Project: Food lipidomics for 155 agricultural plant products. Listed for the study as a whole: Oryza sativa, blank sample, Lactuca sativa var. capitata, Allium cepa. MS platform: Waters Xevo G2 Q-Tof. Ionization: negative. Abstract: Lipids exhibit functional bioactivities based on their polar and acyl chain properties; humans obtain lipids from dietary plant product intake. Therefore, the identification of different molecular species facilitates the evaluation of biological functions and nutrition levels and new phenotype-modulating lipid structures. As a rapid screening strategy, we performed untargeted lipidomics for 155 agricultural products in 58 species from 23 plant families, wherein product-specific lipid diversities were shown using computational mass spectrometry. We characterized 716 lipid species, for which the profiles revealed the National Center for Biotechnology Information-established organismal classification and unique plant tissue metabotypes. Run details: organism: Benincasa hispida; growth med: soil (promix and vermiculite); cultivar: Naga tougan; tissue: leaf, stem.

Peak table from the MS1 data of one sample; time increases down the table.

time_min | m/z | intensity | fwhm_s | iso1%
12.61 | 693.4598 | 4.4e2 | 2 | -
12.61 | 231.9276 | 2.8e2 | 2 | -
12.61 | 139.0134 | 2.4e2 | 2 | -
12.61 | 134.8941 | 2.1e2 | 2 | -
12.61 | 695.4657 | 6.7e2 | 4 | -
12.62 | 144.8840 | 3.4e2 | 3 | -
12.62 | 134.0368 | 2.6e2 | 4 | -
12.62 | 100.9328 | 6.9e2 | 3 | -
12.63 | 123.0565 | 2.5e2 | 2 | -
12.65 | 672.4716 | 3.4e2 | 3 | -
12.65 | 696.4693 | 3.2e2 | 4 | -
12.65 | 146.9652 | 3.7e2 | 7 | -
12.66 | 144.8804 | 3.2e2 | 3 | -
12.66 | 322.7146 | 4.1e2 | 3 | -
12.66 | 320.7227 | 4.0e2 | 5 | -
12.66 | 142.8849 | 3.2e2 | 9 | -
12.67 | 150.0689 | 2.2e2 | 1 | -
12.67 | 106.0427 | 2.1e2 | 7 | -
12.68 | 672.4799 | 5.7e2 | 2 | -
12.68 | 148.0527 | 2.6e2 | 2 | -
12.68 | 195.8115 | 2.6e2 | 10 | -
12.68 | 755.4314 | 2.2e2 | 3 | -
12.68 | 255.8241 | 2.2e2 | 3 | -
12.68 | 695.4706 | 6.7e2 | 8 | -
12.68 | 697.4859 | 4.2e2 | 3 | -
12.68 | 219.8509 | 3.5e2 | 3 | -
12.68 | 243.9062 | 2.9e2 | 2 | -
12.69 | 691.4379 | 4.1e2 | 4 | 51
12.69 | 197.8134 | 2.5e2 | 3 | -
12.69 | 130.0417 | 3.6e2 | 1 | -
12.69 | 694.4752 | 3.0e2 | 2 | -
12.69 | 324.7195 | 3.0e2 | 3 | -
12.69 | 144.8842 | 3.2e2 | 10 | -
12.69 | 756.4669 | 2.2e2 | 2 | -
12.70 | 124.0537 | 2.0e2 | 3 | -
12.72 | 697.4728 | 2.4e2 | 1 | -
12.72 | 197.8087 | 3.8e2 | 3 | -
12.73 | 672.4747 | 3.4e2 | 2 | -
12.73 | 191.8517 | 2.6e2 | 2 | -
12.73 | 199.8048 | 2.4e2 | 2 | -
12.73 | 696.4749 | 2.1e2 | 2 | -
12.73 | 732.4387 | 3.5e2 | 1 | -
12.73 | 758.4605 | 1.9e2 | 2 | -
12.74 | 698.4912 | 2.3e2 | 1 | -
12.74 | 158.9777 | 6.7e2 | 7 | 17
12.74 | 146.9690 | 4.5e2 | 3 | -
12.74 | 142.8817 | 2.6e2 | 3 | -
12.74 | 868.6158 | 2.0e2 | 2 | -
12.75 | 219.8485 | 4.8e2 | 3 | -
12.75 | 221.8391 | 3.9e2 | 2 | -
12.75 | 106.0425 | 3.6e2 | 3 | -
12.76 | 245.8959 | 2.3e2 | 4 | -
12.77 | 243.8988 | 4.9e2 | 2 | -
12.77 | 123.0584 | 2.8e2 | 3 | -
12.77 | 694.4670 | 5.6e2 | 3 | -
12.77 | 324.7140 | 4.2e2 | 3 | -
12.77 | 219.8444 | 3.8e2 | 1 | -
12.77 | 324.7057 | 2.9e2 | 2 | -
12.78 | 255.8216 | 3.3e2 | 2 | -
12.78 | 261.8889 | 2.7e2 | 2 | -
12.78 | 180.9119 | 2.3e2 | 2 | -
12.78 | 699.4900 | 2.4e2 | 3 | -
12.79 | 322.7167 | 5.2e2 | 3 | -
12.79 | 187.8652 | 4.6e2 | 4 | -
12.79 | 162.8448 | 2.2e2 | 2 | -
12.79 | 257.8218 | 2.4e2 | 2 | -
12.80 | 318.7231 | 2.9e2 | 1 | -
12.80 | 309.0743 | 2.1e2 | 3 | -
12.80 | 106.0403 | 3.4e2 | 2 | -
12.80 | 672.4766 | 3.4e2 | 1 | -
12.80 | 697.4892 | 2.8e2 | 6 | -
12.81 | 693.4526 | 7.7e2 | 16 | -
12.81 | 221.8411 | 3.6e2 | 3 | -
12.81 | 322.7107 | 3.8e2 | 1 | -
12.82 | 136.0501 | 2.9e2 | 2 | -
12.82 | 160.8469 | 2.4e2 | 2 | -
12.82 | 100.9350 | 7.0e2 | 5 | -
12.82 | 134.0362 | 3.9e2 | 1 | -
12.82 | 318.7166 | 2.2e2 | 2 | -
12.82 | 673.4751 | 3.1e2 | 2 | -
12.83 | 696.4667 | 2.2e2 | 4 | -
12.83 | 124.0542 | 2.0e2 | 3 | -
12.83 | 691.4449 | 4.1e2 | 3 | -
12.83 | 144.8821 | 3.5e2 | 4 | -
12.84 | 695.4647 | 5.9e2 | 4 | -
12.85 | 692.4468 | 3.0e2 | 5 | -
12.85 | 219.8504 | 6.0e2 | 2 | -
12.85 | 158.9767 | 4.9e2 | 6 | -
12.85 | 322.7178 | 4.1e2 | 1 | -
12.85 | 243.8982 | 3.8e2 | 4 | -
12.85 | 189.8612 | 2.4e2 | 8 | -
12.85 | 136.0539 | 2.3e2 | 2 | -
12.85 | 216.8804 | 2.9e2 | 3 | -
12.86 | 670.4599 | 6.2e2 | 9 | -
12.86 | 106.0397 | 2.1e2 | 1 | -
12.87 | 650.3679 | 3.0e2 | 3 | -
12.87 | 322.7141 | 5.0e2 | 1 | -
12.87 | 221.8409 | 3.3e2 | 4 | -
12.88 | 123.0595 | 2.1e2 | 3 | -
12.88 | 121.0411 | 2.1e2 | 3 | -
12.89 | 672.4656 | 2.7e2 | 6 | -
12.89 | 261.8965 | 2.6e2 | 3 | -
12.89 | 696.4708 | 2.3e2 | 7 | -
12.90 | 320.7180 | 5.8e2 | 5 | -
12.90 | 691.4395 | 5.6e2 | 2 | -
12.90 | 257.8178 | 4.8e2 | 2 | -
12.90 | 219.8459 | 4.2e2 | 2 | -
12.90 | 142.8837 | 3.1e2 | 4 | -
12.90 | 134.0333 | 3.0e2 | 1 | -
12.90 | 182.8391 | 3.1e2 | 2 | -
12.91 | 162.8431 | 2.5e2 | 2 | -
12.91 | 158.9730 | 3.3e2 | 2 | -
12.92 | 148.0505 | 2.1e2 | 8 | -
12.93 | 106.0421 | 3.4e2 | 2 | -
12.93 | 158.9790 | 4.2e2 | 3 | -
12.93 | 189.8634 | 3.3e2 | 4 | -
12.93 | 188.9733 | 2.0e2 | 4 | -
12.93 | 695.4760 | 4.1e2 | 3 | -
12.93 | 819.5198 | 2.7e2 | 3 | -
12.93 | 146.0339 | 2.0e2 | 2 | -
12.94 | 697.4866 | 5.3e2 | 2 | -
12.94 | 324.7141 | 2.4e2 | 2 | -
12.95 | 219.8453 | 6.0e2 | 3 | -
12.95 | 146.9653 | 6.3e2 | 2 | -
12.95 | 130.9680 | 2.3e2 | 5 | -
12.96 | 304.9179 | 3.4e2 | 3 | -
12.96 | 162.8376 | 4.4e2 | 2 | -
12.96 | 670.4472 | 3.4e2 | 2 | -
12.96 | 137.0117 | 2.2e2 | 4 | -
12.96 | 324.7209 | 2.1e2 | 4 | -
12.98 | 109.0389 | 5.0e2 | 3 | -
12.98 | 322.7189 | 5.5e2 | 4 | -
12.98 | 819.5363 | 3.5e2 | 5 | -
12.98 | 255.8232 | 3.2e2 | 2 | -
12.98 | 142.8830 | 2.7e2 | 5 | -
12.98 | 693.4480 | 6.1e2 | 4 | -
12.98 | 695.4612 | 3.6e2 | 3 | -
12.98 | 243.8987 | 2.3e2 | 3 | -
12.98 | 127.0545 | 2.3e2 | 2 | -
12.98 | 697.4767 | 2.0e2 | 3 | -
12.99 | 691.4494 | 4.2e2 | 3 | -
12.99 | 167.8786 | 2.0e2 | 2 | -
13.00 | 174.9563 | 6.4e2 | 7 | -
13.00 | 219.8470 | 6.3e2 | 2 | -
13.00 | 100.9365 | 4.1e2 | 5 | -
13.00 | 121.0385 | 2.2e2 | 6 | -
13.00 | 322.7152 | 4.3e2 | 3 | -
13.01 | 694.4516 | 2.8e2 | 5 | -
13.02 | 320.7169 | 4.8e2 | 2 | -
13.02 | 671.4701 | 5.5e2 | 2 | -
13.02 | 243.8990 | 3.9e2 | 2 | -
13.02 | 162.8428 | 5.3e2 | 1 | -
13.02 | 160.8408 | 4.6e2 | 2 | -
13.02 | 670.4492 | 2.6e2 | 3 | -
13.02 | 158.9817 | 2.2e2 | 2 | -
13.03 | 130.0445 | 2.9e2 | 2 | -
13.04 | 137.0114 | 2.7e2 | 1 | -
13.05 | 324.7166 | 2.8e2 | 3 | -
13.05 | 121.0385 | 3.1e2 | 2 | -
13.05 | 158.9762 | 3.1e2 | 4 | -
13.05 | 146.9661 | 4.6e2 | 3 | -
13.05 | 160.8461 | 3.6e2 | 2 | -
13.05 | 187.8659 | 2.7e2 | 2 | -
13.05 | 672.4754 | 2.1e2 | 4 | -
13.06 | 189.8595 | 4.4e2 | 2 | -
13.07 | 821.5413 | 2.5e2 | 1 | -
13.07 | 142.8843 | 2.1e2 | 6 | -
13.08 | 219.8486 | 6.1e2 | 4 | -
13.08 | 671.4716 | 4.8e2 | 4 | -
13.09 | 322.7139 | 4.7e2 | 4 | -
13.09 | 693.4566 | 4.0e2 | 4 | -
13.09 | 121.0429 | 2.5e2 | 2 | -
13.09 | 182.8411 | 2.3e2 | 4 | -
13.09 | 695.4651 | 2.8e2 | 2 | -
13.09 | 243.9020 | 2.8e2 | 2 | -
13.09 | 670.4645 | 2.6e2 | 4 | -
13.11 | 221.8462 | 6.8e2 | 1 | -
13.11 | 160.8435 | 4.6e2 | 7 | -
13.11 | 303.9339 | 3.6e2 | 1 | -
13.11 | 137.0097 | 3.5e2 | 2 | -
13.11 | 187.8594 | 4.7e2 | 2 | -
13.11 | 134.8655 | 2.3e2 | 3 | -
13.12 | 144.8810 | 3.4e2 | 1 | -
13.12 | 820.5304 | 2.7e2 | 2 | -
13.12 | 197.8072 | 2.1e2 | 2 | -
13.12 | 106.0403 | 3.3e2 | 3 | -
13.12 | 132.8677 | 2.9e2 | 2 | -
13.12 | 134.0376 | 2.4e2 | 2 | -
13.13 | 150.0663 | 2.1e2 | 2 | -
13.13 | 189.8578 | 3.3e2 | 4 | -
13.13 | 182.8358 | 2.5e2 | 3 | -
13.13 | 221.8436 | 3.8e2 | 2 | -
13.13 | 136.0505 | 2.5e2 | 2 | -
13.14 | 819.5270 | 2.3e2 | 2 | -
13.14 | 320.7205 | 4.1e2 | 2 | -
13.14 | 146.9644 | 3.9e2 | 3 | -
13.14 | 107.0295 | 2.6e2 | 2 | -
13.15 | 168.8881 | 2.0e2 | 2 | -
13.16 | 174.9556 | 5.6e2 | 5 | -
13.17 | 187.8618 | 3.5e2 | 3 | -
13.18 | 255.8219 | 2.5e2 | 2 | -
13.18 | 146.9709 | 2.2e2 | 2 | -
13.19 | 141.8681 | 2.6e2 | 3 | -
13.19 | 257.8223 | 2.0e2 | 2 | -
13.19 | 221.8419 | 4.1e2 | 2 | -
13.19 | 121.0381 | 3.2e2 | 2 | -
13.19 | 182.9212 | 1.9e2 | 3 | -
13.20 | 134.8629 | 4.4e2 | 3 | -
13.20 | 132.8716 | 2.9e2 | 2 | -
13.20 | 669.4502 | 2.1e2 | 4 | -
13.21 | 219.8483 | 6.1e2 | 4 | -
13.21 | 255.8260 | 2.5e2 | 6 | -
13.21 | 124.0522 | 2.4e2 | 2 | -
13.21 | 136.0533 | 2.1e2 | 3 | -
13.21 | 221.8454 | 4.2e2 | 4 | -
13.21 | 195.8125 | 2.2e2 | 2 | -
13.22 | 341.0514 | 2.2e2 | 2 | -
13.23 | 257.8186 | 3.2e2 | 2 | -
13.23 | 107.0259 | 2.2e2 | 3 | -
13.23 | 142.8823 | 2.3e2 | 5 | -
13.23 | 168.8920 | 2.2e2 | 1 | -
13.23 | 187.8625 | 4.4e2 | 5 | -
13.23 | 320.7168 | 3.0e2 | 5 | -
13.23 | 137.0076 | 2.9e2 | 2 | -
13.24 | 160.8399 | 3.5e2 | 3 | -
13.24 | 189.8589 | 3.4e2 | 1 | -
13.25 | 144.8833 | 4.9e2 | 3 | -
13.25 | 122.0356 | 2.1e2 | 4 | -
13.25 | 197.8095 | 4.7e2 | 3 | -
13.25 | 243.9010 | 3.9e2 | 4 | -
13.25 | 124.0528 | 3.1e2 | 2 | -
13.26 | 195.8082 | 2.3e2 | 2 | -
13.26 | 146.9702 | 4.0e2 | 2 | -
13.26 | 136.8604 | 2.7e2 | 1 | -
13.26 | 134.0331 | 2.3e2 | 2 | -
13.27 | 180.9243 | 5.8e2 | 4 | -
13.27 | 132.8676 | 5.1e2 | 6 | -
13.27 | 189.8628 | 3.5e2 | 1 | -
13.27 | 256.9564 | 2.8e2 | 2 | -
13.27 | 146.9649 | 4.0e2 | 5 | -
13.27 | 210.9510 | 3.1e2 | 4 | -
13.27 | 168.8869 | 3.0e2 | 2 | -
13.27 | 141.8626 | 2.6e2 | 2 | -
13.28 | 136.8638 | 3.0e2 | 1 | -
13.28 | 261.8958 | 2.6e2 | 5 | -
13.29 | 669.4553 | 3.4e2 | 3 | -
13.29 | 206.9713 | 2.2e2 | 2 | -
13.29 | 322.7135 | 2.2e2 | 2 | -
13.29 | 187.8574 | 5.1e2 | 2 | -
13.29 | 214.8825 | 2.3e2 | 5 | -
13.31 | 219.8471 | 3.5e2 | 3 | -
13.31 | 199.8066 | 3.0e2 | 4 | -
13.31 | 141.8702 | 3.4e2 | 2 | -
13.31 | 137.0079 | 2.4e2 | 2 | -
13.31 | 162.8408 | 3.4e2 | 5 | -
13.31 | 137.0357 | 2.0e2 | 2 | -
13.32 | 146.9647 | 3.4e2 | 2 | -
13.33 | 189.8589 | 4.7e2 | 3 | -
13.33 | 187.8617 | 2.4e2 | 2 | -
13.33 | 255.8223 | 2.3e2 | 1 | -
13.34 | 174.9560 | 2.4e2 | 2 | -
13.36 | 106.0399 | 2.1e2 | 5 | -
13.36 | 127.8697 | 2.1e2 | 2 | -
13.37 | 176.8445 | 6.7e2 | 3 | -
13.37 | 134.8655 | 6.1e2 | 2 | -
13.37 | 278.7322 | 2.6e2 | 3 | -
13.38 | 255.8220 | 3.2e2 | 1 | -
13.38 | 121.0427 | 2.1e2 | 3 | -
13.39 | 178.9792 | 3.4e2 | 2 | -
13.39 | 148.0508 | 2.0e2 | 2 | -
13.40 | 182.9227 | 5.5e2 | 10 | -
13.40 | 341.0511 | 3.5e2 | 3 | -
13.40 | 324.7123 | 2.4e2 | 2 | -
13.40 | 219.8499 | 4.1e2 | 3 | -
13.40 | 107.0234 | 2.6e2 | 2 | -
13.41 | 187.8617 | 4.2e2 | 4 | -
13.41 | 199.8053 | 3.9e2 | 2 | -
13.42 | 168.8891 | 2.6e2 | 2 | -
13.42 | 107.0243 | 2.5e2 | 1 | -
13.43 | 322.7170 | 4.1e2 | 2 | -
13.43 | 210.9528 | 3.6e2 | 1 | -
13.43 | 669.4469 | 2.4e2 | 1 | -
13.43 | 195.8125 | 3.8e2 | 9 | -
13.44 | 243.9055 | 2.4e2 | 1 | -
13.44 | 121.0412 | 2.1e2 | 3 | -
13.45 | 255.8216 | 2.0e2 | 3 | -
13.45 | 132.8698 | 5.9e2 | 2 | -
13.46 | 322.7193 | 3.6e2 | 2 | -
13.46 | 182.9204 | 4.1e2 | 7 | -
13.46 | 320.7233 | 2.7e2 | 2 | -
13.47 | 219.8473 | 7.4e2 | 6 | -
13.47 | 197.8096 | 5.0e2 | 10 | -
13.47 | 162.8394 | 3.4e2 | 3 | -
13.47 | 144.8791 | 3.3e2 | 3 | -
13.47 | 106.0398 | 2.4e2 | 2 | -
13.47 | 221.8389 | 4.6e2 | 2 | -
13.47 | 169.8813 | 2.2e2 | 1 | -
13.48 | 189.8601 | 3.3e2 | 2 | -
13.49 | 187.8634 | 3.5e2 | 2 | -
13.49 | 168.8875 | 3.0e2 | 2 | -
13.49 | 206.9735 | 2.0e2 | 5 | -
13.50 | 122.8922 | 2.2e2 | 2 | -
13.51 | 243.9012 | 2.9e2 | 2 | -
13.51 | 322.7240 | 2.3e2 | 3 | -
13.51 | 263.8936 | 2.7e2 | 1 | -
13.52 | 142.8832 | 2.4e2 | 7 | -
13.52 | 100.9340 | 2.2e2 | 2 | -
13.52 | 180.8409 | 7.3e2 | 18 | -
13.52 | 187.8590 | 3.4e2 | 1 | -
13.52 | 255.8206 | 2.7e2 | 2 | -
13.52 | 169.8346 | 2.2e2 | 2 | -
13.53 | 176.8433 | 7.2e2 | 4 | -
13.53 | 110.0409 | 2.2e2 | 3 | -
13.53 | 221.8385 | 2.1e2 | 2 | -
13.54 | 136.8642 | 3.0e2 | 6 | -
13.54 | 278.7439 | 2.5e2 | 3 | -
13.54 | 249.9739 | 2.0e2 | 2 | -
13.54 | 210.9480 | 3.8e2 | 3 | -
13.54 | 168.8899 | 2.1e2 | 2 | -
13.55 | 197.8095 | 4.0e2 | 2 | -
13.56 | 195.8144 | 4.0e2 | 5 | -
13.56 | 276.7442 | 2.8e2 | 2 | -
13.56 | 255.8259 | 2.3e2 | 6 | -
13.56 | 221.8444 | 4.8e2 | 6 | -
13.56 | 205.8370 | 2.1e2 | 1 | -
13.57 | 182.9243 | 3.8e2 | 2 | -
13.57 | 187.8637 | 3.3e2 | 3 | -
13.57 | 174.9563 | 4.6e2 | 1 | -
13.57 | 180.9263 | 4.4e2 | 2 | -
13.57 | 232.7623 | 2.4e2 | 3 | -
13.58 | 136.8631 | 3.6e2 | 2 | -
13.58 | 255.8194 | 2.6e2 | 3 | -
13.59 | 107.0255 | 3.3e2 | 2 | -
13.59 | 144.8855 | 2.1e2 | 3 | -
13.60 | 669.4475 | 2.3e2 | 2 | -
13.60 | 144.8803 | 2.0e2 | 3 | -
13.60 | 137.0115 | 3.3e2 | 2 | -
13.60 | 199.8048 | 3.0e2 | 1 | -
13.61 | 148.0524 | 3.7e2 | 2 | -
13.61 | 189.8596 | 2.4e2 | 2 | -
13.61 | 206.9710 | 2.3e2 | 2 | -
13.62 | 144.8770 | 4.0e2 | 1 | -
13.62 | 322.7114 | 3.4e2 | 3 | -
13.62 | 136.8635 | 3.1e2 | 2 | -
13.63 | 210.9490 | 2.5e2 | 3 | -
13.63 | 197.8111 | 5.1e2 | 3 | -
13.63 | 216.8714 | 3.2e2 | 2 | -
13.63 | 214.8792 | 2.7e2 | 2 | -
13.63 | 197.8068 | 6.4e2 | 3 | -
13.63 | 132.8708 | 5.0e2 | 4 | -
13.63 | 261.8941 | 3.1e2 | 2 | -
13.63 | 106.0428 | 2.5e2 | 2 | -
13.64 | 243.9023 | 4.3e2 | 3 | -
13.64 | 132.8678 | 4.0e2 | 5 | -
13.64 | 214.8827 | 2.3e2 | 5 | -
13.65 | 144.8815 | 2.8e2 | 2 | -
13.65 | 276.7415 | 2.5e2 | 4 | -
13.66 | 180.9282 | 4.7e2 | 2 | -
13.66 | 320.7202 | 2.8e2 | 3 | -
13.66 | 162.8396 | 3.8e2 | 2 | -
13.66 | 199.8083 | 2.7e2 | 6 | -
13.67 | 182.9234 | 3.1e2 | 4 | -
13.67 | 257.8181 | 2.0e2 | 5 | -
13.67 | 221.8453 | 4.9e2 | 1 | -
13.68 | 180.9241 | 2.9e2 | 4 | -
13.68 | 322.7151 | 2.6e2 | 4 | -
13.68 | 109.0408 | 7.2e2 | 15 | -
13.68 | 160.8415 | 3.6e2 | 5 | -
13.69 | 100.9320 | 2.9e2 | 3 | -
13.70 | 180.8403 | 6.6e2 | 6 | -
13.71 | 130.0386 | 2.1e2 | 2 | -
13.71 | 136.0530 | 2.9e2 | 3 | -
13.72 | 221.8416 | 4.5e2 | 3 | -
13.72 | 206.9727 | 2.0e2 | 1 | -
13.73 | 195.8104 | 7.1e2 | 2 | -
13.73 | 243.9009 | 5.8e2 | 3 | -
13.73 | 255.8243 | 3.0e2 | 3 | -
13.73 | 168.8881 | 2.1e2 | 6 | -
13.74 | 162.8396 | 2.9e2 | 1 | -
13.74 | 206.9773 | 2.4e2 | 2 | -
13.75 | 320.7213 | 3.4e2 | 3 | -
13.75 | 141.8673 | 2.9e2 | 2 | -
13.76 | 195.8131 | 6.6e2 | 5 | -
13.76 | 221.8454 | 3.3e2 | 4 | -
13.76 | 210.9533 | 3.1e2 | 3 | -
13.76 | 199.8086 | 2.3e2 | 2 | -
13.77 | 146.9671 | 2.4e2 | 3 | -
13.77 | 180.9292 | 2.1e2 | 2 | -
13.77 | 197.8101 | 7.5e2 | 2 | -
13.77 | 187.8616 | 4.1e2 | 5 | -
13.77 | 257.8190 | 3.1e2 | 4 | -
13.78 | 134.8660 | 6.2e2 | 14 | -
13.78 | 206.9748 | 2.7e2 | 2 | -
13.79 | 132.8664 | 3.7e2 | 3 | -
13.80 | 143.8635 | 2.4e2 | 1 | -
13.80 | 210.9510 | 3.6e2 | 3 | -
13.80 | 162.8475 | 2.8e2 | 2 | -
13.81 | 178.9773 | 2.7e2 | 2 | -
13.81 | 141.8690 | 2.5e2 | 1 | -
13.81 | 278.7423 | 2.4e2 | 2 | -
